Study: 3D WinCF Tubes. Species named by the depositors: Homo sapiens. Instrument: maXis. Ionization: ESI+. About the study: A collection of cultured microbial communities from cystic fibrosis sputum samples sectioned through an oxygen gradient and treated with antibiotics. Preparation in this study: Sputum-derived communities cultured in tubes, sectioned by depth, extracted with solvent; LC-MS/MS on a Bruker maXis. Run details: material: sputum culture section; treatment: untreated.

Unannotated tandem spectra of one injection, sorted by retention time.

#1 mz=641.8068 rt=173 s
m_z = { 557.7648, 557.7536, 557.2567, 556.7487, 472.7180, 472.2178, 471.7207, 171.0755, 143.1175, 86.0562 };
h = { 28, 18, 47, 100, 19, 21, 40, 21, 26, 19 };

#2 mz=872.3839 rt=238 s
m_z = { 872.3824, 870.1327, 869.1323, 868.1577, 849.1166, 842.4857, 768.2218, 626.1259, 625.5590, 573.3347 };
h = { 100, 13, 16, 14, 13, 14, 15, 16, 15, 14 };

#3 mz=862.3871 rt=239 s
m_z = { 860.6363, 860.3406, 860.1250, 859.9075, 859.8589, 859.6047, 859.3728, 853.6177, 536.6440, 450.8448 };
h = { 67, 86, 62, 65, 100, 68, 86, 68, 65, 60 };

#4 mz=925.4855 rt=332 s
m_z = { 923.0189, 922.0099, 684.8427, 590.3761, 557.2334, 551.3786, 473.2160, 162.0555, 143.0417, 118.0866 };
h = { 22, 100, 8, 8, 8, 8, 8, 12, 8, 8 };

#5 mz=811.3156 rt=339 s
m_z = { 620.7554, 505.9658, 483.8516, 428.2005, 427.1430, 426.1426, 425.1364, 410.1638, 409.1618, 176.0612 };
h = { 7, 7, 7, 8, 15, 28, 100, 13, 9, 9 };

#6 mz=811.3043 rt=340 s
m_z = { 604.5433, 564.9452, 427.1378, 426.1349, 425.1990, 425.1338, 414.1670, 410.1623, 359.9946, 358.1714 };
h = { 9, 11, 21, 15, 13, 100, 11, 11, 10, 10 };

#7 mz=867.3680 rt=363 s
m_z = { 623.9645, 605.5331, 456.1698, 455.2283, 455.1681, 454.1733, 453.1676, 214.2026, 175.0316, 82.9443 };
h = { 10, 13, 9, 9, 34, 35, 100, 10, 10, 9 };

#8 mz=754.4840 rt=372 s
m_z = { 642.4014, 438.2011, 437.1943, 437.1236, 287.1918, 262.1310, 245.1858, 217.1365, 184.0751, 168.0517 };
h = { 13, 81, 100, 15, 13, 17, 15, 13, 37, 16 };

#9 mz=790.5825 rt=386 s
m_z = { 788.5295, 606.5568, 605.5490, 431.0677, 184.0730, 175.1323, 163.1807, 117.0911, 97.0979, 75.0866 };
h = { 16, 22, 20, 18, 100, 25, 18, 16, 17, 21 };

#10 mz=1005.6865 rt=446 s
m_z = { 547.3613, 546.3552, 526.3924, 526.2809, 525.3693, 524.3747, 506.3652, 364.2844, 363.4009, 184.0764 };
h = { 10, 19, 10, 9, 46, 100, 8, 8, 8, 14 };

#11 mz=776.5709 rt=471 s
m_z = { 758.5656, 591.5408, 577.5168, 477.2817, 361.2737, 339.2888, 204.0898, 185.0788, 184.0723, 109.1009 };
h = { 10, 9, 7, 8, 11, 12, 7, 7, 100, 7 };

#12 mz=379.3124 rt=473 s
m_z = { 379.3112, 195.0905, 184.0704, 183.1124, 183.0882, 182.0839, 162.1339, 136.9641, 123.1205, 102.9626 };
h = { 100, 30, 26, 17, 13, 24, 10, 13, 12, 11 };

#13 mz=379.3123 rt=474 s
m_z = { 379.3100, 264.2667, 251.1542, 196.1347, 195.0994, 184.0688, 182.0827, 112.9970, 107.0857, 104.1114 };
h = { 100, 7, 7, 6, 11, 7, 16, 7, 7, 7 };

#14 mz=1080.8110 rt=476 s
m_z = { 784.5787, 783.5678, 782.6437, 782.5662, 781.5433, 724.5195, 631.4487, 627.1452, 360.1453, 117.0905 };
h = { 26, 27, 19, 100, 17, 14, 18, 14, 18, 14 };

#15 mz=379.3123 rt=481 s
m_z = { 379.3080, 353.9225, 313.2103, 264.2769, 234.9213, 195.1369, 185.0720, 184.0715, 182.0836, 98.9779 };
h = { 100, 13, 15, 11, 12, 11, 13, 17, 42, 12 };

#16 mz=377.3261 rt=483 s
m_z = { 361.3391, 356.1659, 336.2067, 332.3216, 264.2668, 232.0720, 182.1266, 182.0855, 124.9968, 96.0802 };
h = { 39, 34, 38, 37, 37, 43, 37, 100, 36, 50 };

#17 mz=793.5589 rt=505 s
m_z = { 789.6221, 737.4721, 652.5323, 651.5347, 607.5551, 606.5519, 605.5515, 339.2818, 247.2414, 184.0737 };
h = { 10, 18, 10, 25, 11, 41, 52, 10, 11, 100 };

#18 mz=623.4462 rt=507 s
m_z = { 623.4405, 479.4520, 466.8417, 351.2549, 350.2469, 272.2303, 271.2248, 247.2413, 184.0741, 109.1029 };
h = { 30, 20, 15, 14, 13, 22, 17, 12, 100, 13 };

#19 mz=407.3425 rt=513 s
m_z = { 407.3426, 264.2618, 195.0947, 184.0712, 182.0817, 124.9989, 116.9786, 105.0729, 86.0928, 81.0736 };
h = { 100, 6, 6, 10, 14, 4, 4, 4, 7, 4 };

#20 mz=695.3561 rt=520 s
m_z = { 660.3032, 659.2819, 638.3113, 637.3081, 582.2445, 581.2404, 552.5005, 551.4985, 393.0934, 184.0741 };
h = { 19, 100, 21, 36, 23, 73, 21, 25, 23, 26 };

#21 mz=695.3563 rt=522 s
m_z = { 659.2851, 650.4919, 638.4262, 638.3050, 637.3040, 582.2518, 581.2405, 552.5285, 509.4513, 184.0708 };
h = { 54, 16, 15, 16, 23, 30, 31, 19, 33, 100 };

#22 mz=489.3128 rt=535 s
m_z = { 489.3120, 316.8687, 289.2976, 251.0567, 210.1836, 200.0517, 199.0548, 156.0936, 135.0792, 101.0712 };
h = { 100, 9, 9, 8, 17, 9, 8, 9, 8, 11 };

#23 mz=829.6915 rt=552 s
m_z = { 811.6820, 649.6284, 648.6367, 631.6246, 630.6177, 282.2793, 265.2785, 264.2696, 185.0758, 184.0726 };
h = { 6, 11, 8, 8, 12, 6, 6, 12, 13, 100 };

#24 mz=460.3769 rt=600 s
m_z = { 460.3789, 438.0631, 420.3310, 418.3268, 417.2921, 409.9948, 305.2527, 197.1103, 154.0784, 134.0645 };
h = { 100, 10, 12, 47, 10, 15, 13, 12, 10, 11 };

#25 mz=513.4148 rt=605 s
m_z = { 513.4144, 511.4174, 473.3276, 452.4010, 283.2617, 266.2664, 257.2070, 246.1483, 227.2067, 86.8786 };
h = { 100, 18, 12, 13, 15, 14, 14, 12, 12, 12 };

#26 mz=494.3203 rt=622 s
m_z = { 451.3347, 434.3229, 433.3221, 407.3392, 406.3288, 405.3270, 366.1735, 365.1678, 309.1027, 253.0444 };
h = { 59, 30, 73, 27, 33, 100, 27, 58, 25, 66 };

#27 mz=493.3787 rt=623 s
m_z = { 493.3792, 451.3349, 434.3262, 433.3214, 421.2233, 407.3324, 406.3287, 405.3262, 365.1715, 309.1071 };
h = { 18, 45, 28, 83, 14, 11, 23, 100, 12, 19 };

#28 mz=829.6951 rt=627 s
m_z = { 770.4920, 769.5146, 769.4625, 648.6248, 647.4952, 645.4954, 264.2656, 252.2721, 185.0740, 184.0742 };
h = { 26, 30, 21, 18, 19, 43, 48, 26, 18, 100 };

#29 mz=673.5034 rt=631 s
m_z = { 673.5040, 671.4982, 585.5394, 545.3771, 462.3865, 408.3030, 365.3675, 335.2167, 325.2646, 212.1684 };
h = { 100, 28, 19, 19, 15, 15, 16, 26, 16, 23 };

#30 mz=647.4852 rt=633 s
m_z = { 647.4846, 645.6071, 643.4508, 507.3610, 440.8468, 425.7033, 335.2268, 264.2683, 262.2486, 230.2131 };
h = { 100, 11, 10, 11, 10, 10, 12, 12, 11, 10 };

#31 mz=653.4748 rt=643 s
m_z = { 653.4749, 651.5108, 650.5018, 451.2413, 352.2820, 338.2359, 264.2679, 252.2670, 161.0800, 122.0200 };
h = { 100, 11, 11, 11, 11, 13, 33, 20, 11, 13 };

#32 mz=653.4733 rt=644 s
m_z = { 653.4709, 651.5021, 632.6149, 315.2885, 282.2840, 265.2770, 264.2690, 253.2755, 184.0723, 123.1171 };
h = { 100, 14, 12, 12, 12, 12, 49, 12, 22, 12 };

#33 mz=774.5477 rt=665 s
m_z = { 772.6405, 771.5864, 771.5209, 730.4724, 495.4269, 185.0779, 184.0752, 176.9859, 133.0835, 86.1134 };
h = { 18, 12, 17, 12, 12, 15, 100, 17, 15, 11 };

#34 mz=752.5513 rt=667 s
m_z = { 712.3827, 711.3762, 710.3844, 709.3826, 613.5635, 609.5289, 551.5056, 307.3690, 184.0707, 162.1337 };
h = { 40, 39, 73, 100, 16, 15, 17, 15, 24, 15 };

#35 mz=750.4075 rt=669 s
m_z = { 712.3839, 711.3843, 710.3796, 709.3787, 606.5573, 605.5457, 307.2995, 184.0743, 146.9828, 82.0738 };
h = { 25, 56, 39, 100, 17, 15, 14, 26, 13, 15 };

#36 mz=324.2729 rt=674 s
m_z = { 324.2702, 267.0937, 256.1208, 230.1191, 213.0863, 202.8812, 174.1013, 99.0152, 98.0698, 98.0049 };
h = { 100, 11, 13, 10, 10, 10, 12, 9, 10, 13 };

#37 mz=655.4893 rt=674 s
m_z = { 655.4852, 576.2070, 375.2424, 341.3205, 339.2908, 337.2708, 277.2184, 264.2554, 261.2266, 109.0611 };
h = { 100, 18, 27, 16, 20, 21, 30, 16, 21, 15 };

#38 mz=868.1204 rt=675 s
m_z = { 865.5230, 494.3425, 349.2478, 342.7528, 285.2108, 261.1667, 233.1737, 229.1420, 203.1275, 87.0418 };
h = { 34, 20, 22, 19, 19, 19, 34, 31, 100, 35 };

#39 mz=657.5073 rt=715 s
m_z = { 657.5050, 655.4975, 654.5084, 376.2871, 347.3370, 339.2920, 321.2463, 319.2300, 297.2870, 282.2806 };
h = { 100, 16, 15, 15, 18, 27, 13, 30, 13, 20 };

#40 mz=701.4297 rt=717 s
m_z = { 646.3677, 645.3685, 625.3911, 505.8938, 406.3518, 339.2928, 228.1484, 184.0748, 159.1054, 110.9292 };
h = { 29, 100, 10, 11, 10, 15, 17, 65, 10, 10 };

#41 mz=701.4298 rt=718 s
m_z = { 647.3779, 646.3674, 645.3647, 568.3345, 568.3236, 341.3016, 317.2473, 184.0730, 183.2146, 95.0811 };
h = { 13, 31, 100, 13, 14, 8, 9, 86, 9, 8 };

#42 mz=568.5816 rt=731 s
m_z = { 568.5773, 566.5737, 527.4099, 382.3669, 364.2734, 284.2986, 242.1171, 181.0845, 137.1340, 101.0532 };
h = { 100, 17, 18, 13, 12, 12, 12, 14, 15, 14 };

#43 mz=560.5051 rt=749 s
m_z = { 560.5061, 558.5771, 543.3199, 516.3849, 311.1384, 308.3012, 199.1619, 189.0430, 145.0507, 107.9827 };
h = { 100, 10, 12, 12, 10, 12, 12, 11, 12, 12 };

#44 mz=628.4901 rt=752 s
m_z = { 588.4222, 562.5033, 561.5568, 561.5056, 560.5037, 451.3522, 342.3142, 329.1767, 313.2791, 162.1342 };
h = { 12, 11, 15, 66, 100, 10, 10, 10, 17, 11 };

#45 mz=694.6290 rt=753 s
m_z = { 694.6229, 562.5128, 561.4991, 560.4990, 549.4717, 367.3307, 362.3037, 351.2538, 209.1159, 83.0476 };
h = { 27, 15, 23, 100, 10, 13, 10, 10, 10, 10 };

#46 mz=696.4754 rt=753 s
m_z = { 694.6246, 693.5103, 692.9607, 597.4730, 562.5093, 561.5010, 560.5020, 258.9991, 185.0814, 80.9486 };
h = { 48, 10, 10, 10, 20, 38, 100, 10, 12, 11 };

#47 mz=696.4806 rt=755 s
m_z = { 694.6271, 561.5057, 560.5029, 560.3970, 498.3103, 369.3564, 281.2407, 201.0883, 145.0867, 87.0421 };
h = { 21, 53, 100, 7, 7, 8, 7, 7, 7, 14 };

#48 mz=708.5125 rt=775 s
m_z = { 665.4584, 664.4553, 663.4564, 608.3979, 607.3910, 552.3303, 551.3330, 496.2714, 495.2672, 184.0750 };
h = { 16, 27, 100, 35, 72, 32, 42, 23, 36, 26 };

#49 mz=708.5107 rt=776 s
m_z = { 665.4657, 664.4563, 663.4530, 608.3923, 607.3935, 552.3315, 551.3303, 496.2719, 495.2681, 184.0731 };
h = { 33, 51, 86, 48, 100, 21, 83, 40, 44, 28 };

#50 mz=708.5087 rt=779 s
m_z = { 664.4534, 663.4508, 609.3946, 608.3941, 607.3903, 553.3383, 552.3300, 551.3270, 496.2696, 495.2641 };
h = { 33, 72, 12, 40, 88, 7, 28, 100, 22, 31 };

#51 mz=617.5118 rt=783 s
m_z = { 615.5781, 614.6044, 322.0736, 313.2167, 271.9862, 254.2763, 174.1252, 155.0942, 132.9802, 101.0731 };
h = { 100, 12, 10, 10, 10, 9, 13, 12, 10, 10 };

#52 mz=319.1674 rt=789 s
m_z = { 319.1669, 278.1350, 261.1727, 261.1047, 237.1173, 236.1031, 217.0106, 213.1122, 166.0631, 107.0602 };
h = { 100, 47, 13, 13, 18, 25, 13, 34, 13, 14 };
